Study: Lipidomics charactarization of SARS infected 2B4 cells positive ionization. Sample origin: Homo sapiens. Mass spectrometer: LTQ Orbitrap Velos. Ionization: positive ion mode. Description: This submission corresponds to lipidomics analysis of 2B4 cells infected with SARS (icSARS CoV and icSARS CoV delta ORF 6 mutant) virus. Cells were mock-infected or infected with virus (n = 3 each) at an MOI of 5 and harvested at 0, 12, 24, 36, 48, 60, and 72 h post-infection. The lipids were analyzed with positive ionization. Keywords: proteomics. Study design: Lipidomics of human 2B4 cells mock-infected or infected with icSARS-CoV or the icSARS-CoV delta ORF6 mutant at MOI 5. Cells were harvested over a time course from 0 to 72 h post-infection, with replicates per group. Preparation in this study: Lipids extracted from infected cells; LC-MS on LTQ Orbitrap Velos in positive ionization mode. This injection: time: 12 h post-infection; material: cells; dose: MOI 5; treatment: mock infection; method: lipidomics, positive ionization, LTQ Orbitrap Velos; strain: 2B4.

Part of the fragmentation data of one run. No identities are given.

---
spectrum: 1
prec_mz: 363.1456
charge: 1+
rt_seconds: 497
mass_to_charge: [107.0484, 121.0278, 149.0229, 151.0722, 160.8696, 191.1056, 195.0974, 201.0426, 225.0897, 229.0879, 229.2642, 232.1773, 233.1497, 249.1442, 251.0458, 263.1597, 269.0794, 281.1706, 293.0852, 293.1711, 303.0984, 307.1084, 317.1103, 317.2074, 326.9632, 332.2967, 333.1112, 333.1962, 344.9750, 345.0728, 345.1048, 345.1450]
abundance: [6, 7, 12, 21, 4, 8, 5, 4, 14, 5, 5, 5, 25, 9, 94, 9, 35, 7, 16, 19, 6, 74, 7, 13, 15, 4, 5, 6, 100, 8, 9, 12]

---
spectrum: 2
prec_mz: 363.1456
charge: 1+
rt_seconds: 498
mass_to_charge: [148.9618, 151.0471, 195.1347, 199.0573, 233.1969, 247.0582, 249.1298, 251.0091, 263.1401, 265.1811, 269.0923, 273.2738, 275.1850, 281.1581, 289.1863, 293.1356, 299.1251, 300.3186, 301.2418, 303.2215, 307.1041, 317.1425, 319.2446, 321.2479, 322.0844, 325.2121, 327.0180, 328.0746, 328.9550, 331.2039, 333.0943, 335.2322, 345.0983, 346.0881, 347.0071, 354.3841]
abundance: [6, 2, 3, 2, 2, 19, 5, 6, 2, 4, 5, 2, 3, 7, 2, 9, 3, 2, 2, 6, 49, 12, 5, 3, 2, 2, 32, 2, 6, 4, 7, 5, 100, 8, 2, 2]

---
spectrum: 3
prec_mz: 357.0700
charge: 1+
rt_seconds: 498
mass_to_charge: [91.0572, 92.0567, 93.0538, 108.0440, 263.0442, 266.9972, 267.9982, 268.9815, 268.9913, 269.9782, 270.9746, 279.1928, 285.0086, 286.0087, 286.1240, 287.0056, 287.1180, 339.1601, 339.1928, 341.0348, 357.0659]
abundance: [19, 2, 3, 16, 3, 1, 3, 4, 4, 3, 8, 2, 40, 45, 2, 100, 6, 2, 1, 3, 98]

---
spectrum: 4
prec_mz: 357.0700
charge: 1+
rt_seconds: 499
mass_to_charge: [135.0734, 206.9663, 239.1270, 240.1333, 245.1478, 251.1696, 253.1928, 257.0901, 265.2385, 267.0188, 267.9356, 268.9878, 271.0469, 283.2003, 285.1354, 286.1317, 287.0402, 297.1475, 299.3362, 301.0881, 309.1101, 311.1643, 313.2451, 315.1863, 316.1674, 319.3841, 321.1655, 322.1534, 325.1814, 326.1503, 327.0754, 329.2591, 339.1701, 340.1315, 341.0345, 347.3937]
abundance: [7, 12, 2, 2, 2, 2, 2, 4, 8, 31, 17, 84, 4, 6, 7, 6, 32, 9, 3, 9, 3, 17, 10, 5, 2, 3, 14, 2, 5, 2, 9, 8, 100, 18, 11, 3]

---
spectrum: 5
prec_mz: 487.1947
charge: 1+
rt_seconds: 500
mass_to_charge: [116.9941, 119.0428, 133.1332, 199.0870, 221.1959, 229.1106, 251.1130, 261.0454, 279.1477, 303.2153, 349.2268, 351.1565, 353.2473, 367.1352, 371.1791, 373.1809, 381.3179, 385.2495, 404.9432, 413.2377, 414.0555, 415.1668, 417.2308, 427.1892, 431.1851, 441.1504, 443.1886, 451.1716, 452.2772, 455.1839, 457.1619, 464.0783, 469.1802, 470.2210, 471.2678, 478.6763]
abundance: [2, 100, 2, 3, 1, 2, 5, 1, 2, 2, 2, 5, 1, 5, 3, 3, 2, 2, 2, 2, 2, 2, 4, 3, 3, 5, 5, 3, 1, 2, 6, 2, 42, 12, 3, 4]

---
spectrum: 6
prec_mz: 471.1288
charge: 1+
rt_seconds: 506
mass_to_charge: [119.0868, 205.0938, 221.1631, 233.1496, 239.2101, 251.1420, 263.2288, 281.1055, 333.2211, 337.1066, 353.3362, 357.0741, 371.1789, 383.1797, 389.0276, 395.1591, 397.2317, 399.2307, 401.2776, 409.1744, 411.1879, 412.7012, 415.1282, 425.1698, 427.1568, 429.1487, 430.8821, 435.1783, 436.2559, 441.2837, 443.2675, 453.1317, 454.2565, 455.6889, 462.0470, 462.8858]
abundance: [10, 2, 6, 4, 3, 3, 5, 3, 3, 2, 4, 4, 16, 3, 2, 3, 2, 3, 15, 3, 15, 3, 7, 7, 6, 3, 3, 7, 4, 41, 6, 100, 28, 4, 12, 3]

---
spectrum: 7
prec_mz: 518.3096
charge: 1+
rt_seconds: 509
mass_to_charge: [377.2238, 384.2382, 395.1148, 399.2567, 404.1426, 416.1813, 424.1101, 431.2921, 441.2073, 442.1931, 444.4583, 454.3375, 455.2423, 458.3195, 459.1821, 462.2050, 465.2430, 471.4090, 472.2408, 474.1746, 475.3044, 477.0060, 477.8049, 482.2639, 483.3421, 485.9528, 487.2032, 488.3710, 491.2837, 499.2895, 500.2672, 501.2294, 502.1432, 507.2149, 509.2136, 509.9637]
abundance: [13, 6, 4, 3, 3, 3, 3, 17, 3, 10, 3, 3, 7, 7, 3, 4, 3, 3, 9, 4, 3, 11, 8, 6, 29, 3, 3, 15, 3, 4, 79, 100, 5, 4, 8, 10]

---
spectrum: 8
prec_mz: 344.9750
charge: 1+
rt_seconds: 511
mass_to_charge: [173.0651, 185.0258, 213.1212, 231.0779, 239.1983, 241.1564, 242.1150, 245.1300, 247.1843, 250.9897, 269.1294, 271.1577, 272.1259, 273.1872, 281.2174, 283.1703, 284.1570, 285.1013, 287.1717, 288.0490, 289.1292, 298.1946, 299.1119, 301.2238, 303.1282, 309.1051, 310.0503, 313.1589, 315.0084, 316.2638, 317.1614, 326.3406, 327.1665, 328.1260, 329.0606, 336.7609]
abundance: [2, 2, 2, 3, 2, 10, 3, 2, 2, 2, 1, 5, 2, 2, 2, 3, 2, 8, 2, 2, 13, 1, 7, 5, 4, 9, 4, 3, 6, 2, 7, 19, 100, 20, 14, 2]

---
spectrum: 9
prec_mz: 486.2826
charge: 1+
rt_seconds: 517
mass_to_charge: [119.0734, 238.0488, 318.1098, 336.1473, 352.1044, 357.1496, 372.2585, 380.2726, 385.2524, 393.2249, 396.2848, 397.2966, 398.2936, 399.2725, 401.1519, 403.4250, 410.2345, 413.1454, 416.2207, 426.2419, 429.1097, 430.3638, 440.1531, 442.2437, 444.0797, 444.9215, 450.3346, 451.2060, 454.2600, 456.2149, 458.2705, 468.2023, 469.2734, 470.1696, 476.6768, 477.5125]
abundance: [4, 4, 8, 10, 9, 5, 10, 4, 6, 5, 5, 6, 3, 10, 4, 5, 4, 14, 4, 4, 7, 9, 13, 7, 5, 7, 9, 18, 4, 6, 5, 100, 79, 11, 6, 21]

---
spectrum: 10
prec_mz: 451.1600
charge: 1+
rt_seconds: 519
mass_to_charge: [273.1357, 317.0304, 331.1596, 337.1659, 339.1160, 351.1593, 369.2129, 377.2208, 387.1685, 388.2398, 391.2827, 394.0706, 395.0819, 396.0888, 405.1525, 407.3100, 415.1388, 416.1628, 419.1886, 421.2364, 423.1745, 432.3677, 433.1741, 434.1744, 435.1152, 442.3007]
abundance: [2, 1, 4, 2, 2, 1, 1, 2, 46, 1, 1, 8, 100, 1, 5, 1, 3, 2, 2, 1, 1, 5, 63, 10, 2, 3]

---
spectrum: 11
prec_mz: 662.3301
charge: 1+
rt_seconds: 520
mass_to_charge: [193.1071, 209.1823, 477.2690, 493.2631, 527.2803, 543.3165, 545.2975, 546.0183, 558.1134, 564.5280, 570.1419, 571.2151, 575.4588, 578.3081, 580.1809, 582.4783, 589.2783, 599.3812, 603.2387, 609.3647, 616.3042, 618.2922, 619.3749, 622.1980, 626.3058, 627.3331, 630.6266, 632.4044, 634.1772, 640.7369, 643.3760, 644.3282, 645.2800, 646.2374, 653.1533, 654.0795]
abundance: [15, 9, 99, 72, 16, 8, 5, 7, 6, 13, 8, 10, 6, 7, 5, 5, 14, 6, 7, 11, 6, 12, 24, 5, 7, 65, 6, 9, 5, 6, 7, 56, 100, 8, 8, 6]

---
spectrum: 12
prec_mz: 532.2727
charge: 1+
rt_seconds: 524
mass_to_charge: [277.0421, 278.0845, 303.1985, 395.1316, 397.1484, 411.0949, 412.0686, 413.2139, 415.2637, 418.0956, 441.1334, 453.2013, 459.1672, 471.2829, 486.2686, 488.2714, 490.2790, 497.2148, 501.3129, 502.3025, 504.1276, 513.2593, 514.2875, 515.2301, 516.0622, 523.4105]
abundance: [3, 2, 2, 2, 3, 2, 1, 6, 3, 1, 15, 15, 8, 6, 2, 1, 1, 86, 1, 1, 4, 1, 16, 100, 2, 3]

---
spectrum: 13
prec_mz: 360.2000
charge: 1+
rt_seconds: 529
mass_to_charge: [91.0539, 92.0574, 93.0606, 119.0850, 120.9655, 121.0282, 133.0269, 133.0654, 147.0076, 165.0172, 183.1371, 184.1406, 195.1024, 196.1056, 209.1138, 211.0746, 233.0909, 239.0670, 240.2638, 249.0855, 255.0593, 267.0638, 269.1123, 291.0844, 291.1913, 315.0435, 315.0974, 315.1351, 318.1733, 319.3680, 325.1494, 325.1734, 333.1121, 343.1291, 343.1990, 344.9739]
abundance: [22, 13, 2, 4, 11, 7, 4, 5, 3, 12, 58, 100, 3, 4, 6, 4, 3, 4, 2, 22, 2, 6, 3, 5, 21, 2, 3, 3, 2, 2, 2, 3, 9, 10, 7, 8]

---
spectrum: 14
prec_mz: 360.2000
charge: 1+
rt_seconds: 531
mass_to_charge: [183.0954, 184.0879, 195.1299, 231.0846, 249.0290, 251.1499, 252.1057, 253.0248, 259.1333, 263.2557, 267.0178, 268.1303, 269.1626, 279.1356, 285.2232, 287.1002, 291.2001, 297.3263, 298.2126, 301.0615, 305.1503, 315.1095, 316.1470, 317.1802, 318.0683, 319.1392, 325.1955, 326.1809, 326.9734, 329.1704, 331.3033, 333.1620, 343.1361, 344.1021, 344.9769, 352.2448]
abundance: [20, 41, 2, 2, 6, 5, 2, 7, 2, 5, 4, 2, 5, 5, 2, 2, 8, 4, 8, 7, 4, 23, 100, 7, 2, 5, 8, 8, 27, 5, 2, 7, 94, 15, 2, 2]

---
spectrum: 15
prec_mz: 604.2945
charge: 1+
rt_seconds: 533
mass_to_charge: [247.1584, 263.3155, 265.2736, 273.1007, 321.3662, 341.3122, 375.2599, 413.3152, 441.2448, 467.1482, 469.2177, 485.1579, 487.2768, 490.1716, 497.2508, 513.1820, 515.2934, 525.3423, 529.5989, 531.1511, 543.3699, 548.4032, 551.2158, 558.2928, 561.1940, 567.5549, 569.2307, 570.1650, 586.2140, 587.2492, 595.3300]
abundance: [1, 1, 4, 2, 1, 2, 2, 1, 1, 6, 10, 10, 5, 1, 3, 54, 2, 4, 1, 15, 7, 1, 1, 1, 3, 1, 100, 1, 13, 50, 1]

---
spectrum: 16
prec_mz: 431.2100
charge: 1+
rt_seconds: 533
mass_to_charge: [117.0914, 119.0278, 120.0182, 126.9398, 132.9913, 135.0012, 149.0038, 158.9061, 213.0424, 214.0345, 215.0749, 223.0964, 237.0685, 249.1951, 251.0785, 263.1000, 267.0735, 279.0816, 280.0573, 281.0747, 293.0420, 294.9767, 297.1346, 311.0971, 319.0174, 320.0841, 320.9052, 342.9965, 375.0924, 385.1930, 395.2026, 401.1706, 403.1717, 412.4920, 413.1705, 414.0806]
abundance: [4, 66, 4, 2, 5, 13, 2, 4, 2, 1, 2, 13, 2, 3, 20, 4, 13, 11, 9, 12, 7, 3, 4, 16, 10, 11, 10, 7, 2, 3, 4, 7, 2, 4, 100, 5]

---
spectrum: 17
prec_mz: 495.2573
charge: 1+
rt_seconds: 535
mass_to_charge: [175.0375, 201.0237, 203.0470, 219.0928, 221.0684, 271.0549, 277.0823, 295.2263, 301.0439, 327.1382, 347.1676, 377.2006, 381.1212, 395.2101, 396.1379, 415.1942, 435.2063, 439.1153, 449.3184, 451.1982, 453.7720, 459.1114, 465.1518, 467.2871, 477.2340, 478.2780, 486.1578, 486.9563]
abundance: [2, 3, 2, 4, 28, 3, 7, 2, 1, 4, 6, 6, 1, 100, 2, 1, 1, 5, 1, 2, 3, 2, 2, 1, 86, 5, 1, 1]

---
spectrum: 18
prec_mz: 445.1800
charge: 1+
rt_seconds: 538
mass_to_charge: [119.0310, 132.9776, 149.0696, 158.9857, 233.1711, 245.0999, 279.0887, 281.0468, 293.1726, 294.1617, 295.1004, 297.0463, 307.0984, 311.0742, 325.1165, 331.1339, 333.0815, 334.1582, 341.0252, 351.0287, 375.1670, 385.1534, 389.1216, 399.1572, 401.2342, 409.2733, 410.1607, 413.1806, 415.3260, 417.2589, 426.2413, 427.1846, 428.1673, 429.0760, 436.5175, 437.3553]
abundance: [7, 3, 2, 1, 1, 1, 12, 2, 2, 1, 6, 15, 2, 3, 2, 2, 2, 1, 7, 2, 2, 2, 5, 5, 1, 3, 2, 1, 1, 1, 4, 41, 13, 100, 4, 1]

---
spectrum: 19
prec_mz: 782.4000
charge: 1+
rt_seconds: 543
mass_to_charge: [111.0438, 111.9725, 112.0465, 122.0072, 122.9124, 129.0536, 169.0854, 170.0878, 184.0722, 187.0956, 188.0990, 189.1005, 189.9743, 213.1407, 227.1264, 228.1303, 229.1331, 245.1375, 246.1410, 247.1426, 266.2134, 347.9814, 373.1840, 374.1875, 375.1896, 383.7396, 428.4998, 431.2199, 432.2307, 433.2320, 560.2779, 561.2795, 561.3849, 690.8820, 767.5228, 769.0018]
abundance: [15, 3, 4, 3, 3, 3, 13, 7, 9, 100, 39, 18, 2, 2, 15, 7, 3, 28, 18, 7, 3, 3, 33, 43, 31, 3, 3, 6, 5, 6, 4, 11, 3, 2, 3, 3]

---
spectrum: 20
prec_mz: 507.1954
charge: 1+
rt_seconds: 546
mass_to_charge: [229.1189, 241.1632, 255.1909, 279.1928, 293.0594, 357.1905, 361.2281, 371.2411, 393.2138, 395.1282, 409.2288, 413.1402, 427.1746, 431.3127, 433.2601, 443.3307, 445.2685, 447.2115, 448.3979, 451.2246, 461.2517, 463.1872, 465.3207, 471.3176, 472.1853, 477.2980, 478.4488, 479.3168, 489.3156, 490.1904, 491.1213, 498.0383, 498.9217]
abundance: [1, 1, 1, 1, 2, 1, 1, 2, 1, 1, 2, 2, 40, 1, 1, 1, 3, 4, 1, 7, 5, 1, 1, 5, 10, 5, 1, 2, 29, 100, 2, 4, 2]

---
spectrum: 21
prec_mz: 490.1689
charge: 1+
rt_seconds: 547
mass_to_charge: [119.0280, 132.9717, 149.0968, 205.0420, 246.0169, 265.1997, 279.0989, 281.1068, 295.0385, 299.0703, 340.1641, 396.1180, 409.2733, 413.1933, 414.2439, 416.2611, 426.1649, 427.1334, 430.2412, 431.2229, 444.1448, 445.4268, 446.3625, 447.1823, 448.2052, 454.1571, 455.1984, 459.1836, 460.2874, 462.1830, 471.4311, 472.2001, 473.1790, 473.9361, 481.0523, 481.8281]
abundance: [37, 15, 7, 5, 7, 7, 10, 6, 7, 4, 14, 17, 6, 12, 8, 5, 6, 20, 6, 6, 39, 7, 4, 6, 5, 4, 17, 3, 6, 5, 8, 100, 50, 6, 10, 7]

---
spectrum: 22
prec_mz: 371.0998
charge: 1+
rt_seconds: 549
mass_to_charge: [91.0571, 107.0486, 111.0432, 149.0437, 167.0560, 266.9975, 268.9771, 277.0422, 281.0510, 285.0084, 299.0612, 339.0371, 353.1758, 355.0685]
abundance: [13, 1, 1, 2, 1, 5, 8, 2, 3, 100, 6, 2, 2, 39]

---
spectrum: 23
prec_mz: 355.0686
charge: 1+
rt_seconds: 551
mass_to_charge: [103.0365, 175.1192, 209.1132, 219.1371, 239.2235, 241.0930, 253.1866, 254.1156, 255.1516, 257.0887, 266.9411, 267.9443, 269.0168, 279.2636, 280.1823, 281.1364, 284.9947, 293.2522, 294.3055, 295.1046, 297.0674, 299.0934, 309.1829, 310.0818, 311.1945, 313.1759, 314.1169, 319.1682, 320.2269, 323.1605, 325.0209, 327.1101, 336.1667, 337.1447, 338.2101, 339.0216]
abundance: [2, 1, 1, 1, 1, 2, 2, 1, 3, 1, 100, 2, 4, 2, 2, 3, 13, 2, 1, 3, 2, 6, 6, 1, 3, 2, 1, 5, 1, 3, 15, 3, 9, 66, 10, 6]

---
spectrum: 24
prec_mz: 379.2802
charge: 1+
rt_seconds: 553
mass_to_charge: [227.0692, 233.0739, 235.0896, 258.0407, 265.1302, 266.1053, 279.1454, 286.0264, 303.1886, 309.1464, 319.0421, 323.0771, 333.2049, 335.1339, 337.1558, 343.1382, 347.1086, 349.2304, 351.0891, 361.1321, 362.0784, 370.9283, 379.2795]
abundance: [2, 6, 1, 1, 100, 2, 2, 4, 14, 52, 2, 3, 18, 1, 1, 3, 2, 10, 3, 25, 8, 1, 2]

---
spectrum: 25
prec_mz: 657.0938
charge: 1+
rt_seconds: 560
mass_to_charge: [95.0855, 97.0279, 104.9189, 113.0238, 113.0594, 115.0386, 119.0848, 132.0409, 133.0646, 162.1308, 173.0960, 216.0428, 217.0013, 217.1049, 274.7660, 299.3105, 371.0332, 486.1438, 503.7626, 560.1368, 592.2725, 597.9174, 638.9750, 639.8796]
abundance: [62, 100, 32, 53, 43, 92, 89, 51, 40, 38, 48, 35, 31, 54, 43, 37, 35, 52, 35, 35, 42, 64, 66, 39]

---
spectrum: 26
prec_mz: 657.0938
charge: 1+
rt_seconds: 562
mass_to_charge: [355.1286, 383.0579, 417.1969, 418.0871, 455.2218, 463.1324, 519.3179, 521.2792, 535.0771, 543.2432, 552.2120, 559.4541, 565.1229, 566.3025, 580.3488, 581.3449, 583.3268, 584.2913, 585.3244, 594.0626, 597.2229, 610.3505, 611.2407, 612.3234, 613.3640, 615.3737, 621.3813, 622.3172, 627.4775, 629.3610, 638.4537, 639.2896, 640.3612, 645.2111, 647.2329, 648.3675]
abundance: [4, 7, 4, 5, 4, 5, 4, 6, 4, 8, 5, 8, 39, 7, 5, 5, 8, 10, 4, 9, 7, 5, 14, 6, 7, 4, 18, 27, 5, 6, 37, 100, 41, 5, 6, 8]

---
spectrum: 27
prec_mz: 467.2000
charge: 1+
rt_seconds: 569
mass_to_charge: [135.0062, 175.0439, 209.1933, 227.0344, 239.0417, 241.0310, 265.0193, 267.2096, 277.1337, 279.0686, 295.0229, 297.1058, 299.0547, 313.0461, 333.0953, 353.1057, 355.1748, 356.0502, 365.1593, 367.1919, 373.1111, 393.1849, 395.2539, 397.2680, 407.1971, 411.0624, 421.1987, 423.1040, 425.2178, 431.1761, 432.2885, 437.3069, 439.1283, 449.1967, 450.1922, 458.0715]
abundance: [9, 5, 4, 4, 5, 12, 9, 3, 4, 4, 6, 4, 8, 10, 4, 3, 3, 4, 3, 8, 8, 8, 7, 3, 4, 15, 6, 4, 3, 10, 3, 6, 5, 100, 18, 4]

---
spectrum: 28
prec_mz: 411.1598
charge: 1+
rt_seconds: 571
mass_to_charge: [105.0335, 110.9960, 132.9785, 151.0564, 196.1886, 199.0544, 205.0869, 210.1421, 211.0240, 215.0403, 237.0344, 243.0548, 261.0722, 265.0844, 267.1153, 275.0932, 277.1104, 293.1347, 300.2988, 305.0736, 311.1068, 317.0545, 337.1236, 351.2353, 355.1375, 363.2528, 365.1737, 367.1142, 369.1089, 375.1640, 383.2608, 392.3463, 393.2012, 394.2876]
abundance: [3, 10, 100, 1, 1, 1, 1, 3, 2, 1, 7, 62, 24, 5, 2, 2, 5, 13, 1, 6, 2, 12, 3, 1, 9, 1, 3, 1, 1, 2, 2, 2, 39, 6]

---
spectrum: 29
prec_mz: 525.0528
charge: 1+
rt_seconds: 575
mass_to_charge: [281.1548, 315.0869, 329.2471, 339.2927, 341.1353, 373.1845, 403.1289, 409.2672, 411.2145, 413.1880, 419.1763, 425.1787, 431.2175, 433.0673, 440.3116, 451.2381, 453.2247, 465.2564, 468.1646, 469.1662, 478.3160, 479.2886, 480.0876, 481.2368, 482.2844, 488.4789, 489.3168, 490.2897, 493.2416, 495.3169, 497.2615, 506.3100, 507.2724, 508.2357, 515.7174, 516.6143]
abundance: [3, 3, 3, 4, 5, 4, 4, 4, 3, 8, 3, 5, 3, 42, 4, 7, 8, 8, 3, 12, 6, 8, 3, 10, 3, 4, 12, 9, 5, 8, 5, 40, 100, 50, 4, 4]

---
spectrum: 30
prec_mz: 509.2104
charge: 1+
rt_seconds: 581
mass_to_charge: [227.1308, 282.1568, 300.1817, 373.2551, 375.2053, 381.1046, 395.1631, 403.1054, 409.1998, 415.1628, 422.3539, 424.1620, 429.0865, 433.2338, 435.3019, 437.1750, 449.2247, 451.1756, 453.1448, 463.2285, 464.3098, 465.1570, 466.1998, 468.1243, 473.2079, 474.1720, 477.2698, 478.4372, 479.3221, 481.2218, 490.3567, 491.2489, 492.1634, 492.7708, 500.0437, 500.8901]
abundance: [3, 2, 4, 3, 5, 27, 3, 4, 5, 5, 2, 18, 4, 4, 5, 3, 5, 3, 42, 12, 3, 8, 3, 3, 9, 27, 3, 4, 5, 11, 13, 99, 100, 5, 4, 6]

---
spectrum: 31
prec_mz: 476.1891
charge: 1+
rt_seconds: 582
mass_to_charge: [117.0062, 119.0477, 126.9888, 133.0147, 135.0530, 180.0216, 223.0782, 237.0298, 237.9715, 249.1429, 250.1782, 251.0960, 263.1197, 265.1198, 267.1292, 279.0888, 281.1452, 297.0854, 338.1227, 342.1628, 356.0508, 364.1765, 381.2258, 382.2419, 395.2153, 399.1546, 400.1167, 412.1943, 413.1996, 419.2407, 420.2030, 429.2388, 430.1848, 441.2849, 458.2143, 459.2284]
abundance: [4, 100, 3, 8, 3, 8, 6, 3, 3, 4, 4, 30, 3, 4, 25, 26, 3, 9, 6, 2, 18, 3, 3, 3, 3, 49, 7, 3, 29, 3, 16, 2, 88, 20, 33, 63]

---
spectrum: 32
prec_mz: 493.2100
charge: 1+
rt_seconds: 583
mass_to_charge: [135.0594, 219.0465, 279.1573, 281.1643, 284.1508, 298.2575, 311.0906, 342.0922, 357.2259, 359.0818, 371.1961, 379.1943, 387.0565, 393.2785, 395.2774, 399.1833, 409.2509, 416.2068, 423.2549, 430.2819, 433.2824, 435.1933, 437.1827, 447.2494, 449.2606, 457.2054, 458.1559, 461.1808, 463.0962, 465.1848, 474.3480, 475.2831, 476.2016, 477.0159, 483.5568, 484.5475]
abundance: [2, 2, 1, 1, 2, 2, 2, 2, 2, 2, 1, 2, 2, 2, 3, 2, 1, 1, 1, 2, 2, 1, 6, 4, 4, 4, 20, 2, 4, 2, 3, 34, 100, 4, 1, 7]

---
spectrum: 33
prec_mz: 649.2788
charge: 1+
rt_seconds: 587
mass_to_charge: [195.0178, 318.1766, 320.1662, 336.0799, 412.1238, 420.1142, 430.1865, 458.2508, 488.2274, 497.1615, 512.1656, 514.2180, 530.1996, 531.5184, 532.2258, 558.1577, 570.2405, 573.2289, 575.4360, 576.1882, 577.1705, 587.4026, 588.2733, 589.3044, 596.1718, 603.4099, 605.3786, 607.2730, 613.1749, 614.2502, 619.2725, 630.3507, 631.3282, 632.2599, 632.9067, 640.0889]
abundance: [2, 2, 2, 4, 3, 16, 2, 2, 3, 3, 9, 57, 100, 3, 45, 23, 12, 2, 2, 20, 1, 2, 60, 4, 1, 2, 2, 1, 5, 76, 2, 3, 25, 67, 2, 1]

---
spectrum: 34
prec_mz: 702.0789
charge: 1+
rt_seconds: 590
mass_to_charge: [405.2124, 416.1602, 417.0713, 449.3958, 463.1558, 467.1909, 469.4861, 470.1996, 485.3142, 505.1154, 508.1321, 512.1865, 530.1547, 549.5464, 550.1550, 551.2603, 565.2761, 580.0784, 596.2009, 610.1146, 611.3771, 613.2101, 626.3688, 629.2856, 639.3196, 642.4752, 649.4056, 656.3355, 658.3181, 666.3315, 667.4365, 670.2756, 683.5886, 684.3326, 685.3473, 692.7040]
abundance: [6, 4, 6, 7, 7, 5, 5, 7, 4, 4, 16, 4, 5, 4, 15, 5, 4, 13, 4, 100, 4, 10, 4, 4, 6, 10, 6, 7, 5, 8, 34, 5, 12, 48, 74, 5]

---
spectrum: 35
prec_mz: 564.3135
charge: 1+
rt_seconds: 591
mass_to_charge: [337.2613, 423.3349, 453.1938, 487.1233, 491.3081, 503.4315, 504.3311, 508.1366, 511.2976, 518.3167, 520.2051, 521.3007, 528.3115, 529.2558, 532.1823, 536.3247, 546.2708, 547.2985, 547.9273, 555.2185]
abundance: [1, 1, 2, 1, 1, 2, 17, 1, 1, 3, 2, 1, 2, 25, 2, 1, 22, 100, 3, 2]

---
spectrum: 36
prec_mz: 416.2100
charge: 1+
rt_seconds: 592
mass_to_charge: [91.0634, 92.0557, 109.0107, 117.0578, 119.0505, 120.0269, 126.9760, 127.9525, 132.9959, 133.9816, 145.0326, 151.0236, 151.9983, 247.0485, 248.0487, 259.0647, 260.0619, 277.0683, 278.0728, 279.0872, 280.0758, 295.0768, 296.0889, 305.0723, 397.2133, 398.2005, 399.1446]
abundance: [3, 1, 1, 2, 100, 50, 9, 3, 5, 3, 1, 2, 1, 2, 2, 1, 2, 6, 6, 3, 3, 17, 19, 4, 2, 5, 1]

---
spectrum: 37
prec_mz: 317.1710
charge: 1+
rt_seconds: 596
mass_to_charge: [182.0766, 197.1651, 198.0933, 201.1379, 203.0844, 205.0697, 211.0902, 215.0959, 219.0870, 223.0918, 233.1188, 239.0673, 243.1043, 247.0265, 253.1272, 255.2275, 257.1915, 259.1401, 261.0555, 263.2751, 271.0986, 273.1866, 275.1361, 279.1159, 280.0926, 281.1595, 285.2245, 289.1042, 299.0591, 300.1329]
abundance: [2, 2, 2, 1, 1, 2, 3, 1, 2, 1, 2, 1, 2, 2, 2, 1, 2, 3, 31, 2, 20, 3, 3, 14, 1, 5, 1, 8, 100, 6]

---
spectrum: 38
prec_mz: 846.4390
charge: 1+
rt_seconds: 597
mass_to_charge: [283.0233, 397.2107, 415.1699, 416.1300, 432.1472, 459.1631, 503.2206, 507.3708, 563.3263, 564.3527, 586.5990, 647.6290, 660.5504, 661.5988, 697.4156, 699.1730, 705.5410, 711.2938, 745.4934, 755.3291, 765.3546, 770.3191, 773.3423, 783.2968, 785.5390, 786.4579, 790.3959, 793.3699, 802.4221, 803.4249, 811.1838, 817.5007, 827.6402, 828.4846, 829.4026, 837.0792]
abundance: [3, 4, 100, 3, 68, 4, 3, 3, 4, 5, 10, 4, 3, 53, 4, 3, 3, 7, 3, 6, 4, 3, 3, 4, 3, 5, 3, 6, 3, 3, 20, 5, 9, 40, 27, 3]

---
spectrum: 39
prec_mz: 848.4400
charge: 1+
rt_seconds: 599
mass_to_charge: [415.2278, 416.2095, 417.2048, 432.0934, 433.2962, 434.1709, 437.1985, 568.2714, 633.2386, 646.4739, 649.5563, 663.4506, 665.3211, 668.1763, 698.2739, 710.2896, 713.4157, 715.3022, 734.3492, 741.4767, 742.1774, 743.2292, 747.5360, 759.4990, 767.3886, 774.7444, 783.5223, 785.3863, 802.5648, 804.5060, 812.5688, 813.3925, 820.3997, 829.7073, 830.4313, 831.4855]
abundance: [39, 46, 28, 23, 44, 26, 9, 10, 18, 9, 35, 40, 9, 21, 9, 10, 24, 9, 16, 11, 9, 15, 15, 13, 11, 23, 10, 27, 8, 14, 33, 45, 12, 23, 74, 100]

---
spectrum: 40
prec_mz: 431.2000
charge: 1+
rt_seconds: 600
mass_to_charge: [91.0616, 107.1283, 119.0436, 133.0180, 134.0380, 135.0187, 149.0648, 237.0940, 267.0534, 279.0681, 280.0819, 281.1136, 293.0504, 295.0837, 297.1065, 311.1233, 318.9452, 320.2911, 320.9595, 343.1124, 371.2902, 373.1657, 375.1441, 385.1730, 395.1017, 403.2318, 412.2731, 413.1786, 414.2087]
abundance: [1, 1, 39, 5, 1, 100, 1, 3, 3, 25, 12, 14, 1, 2, 78, 5, 2, 2, 2, 3, 1, 1, 2, 2, 2, 1, 7, 50, 17]
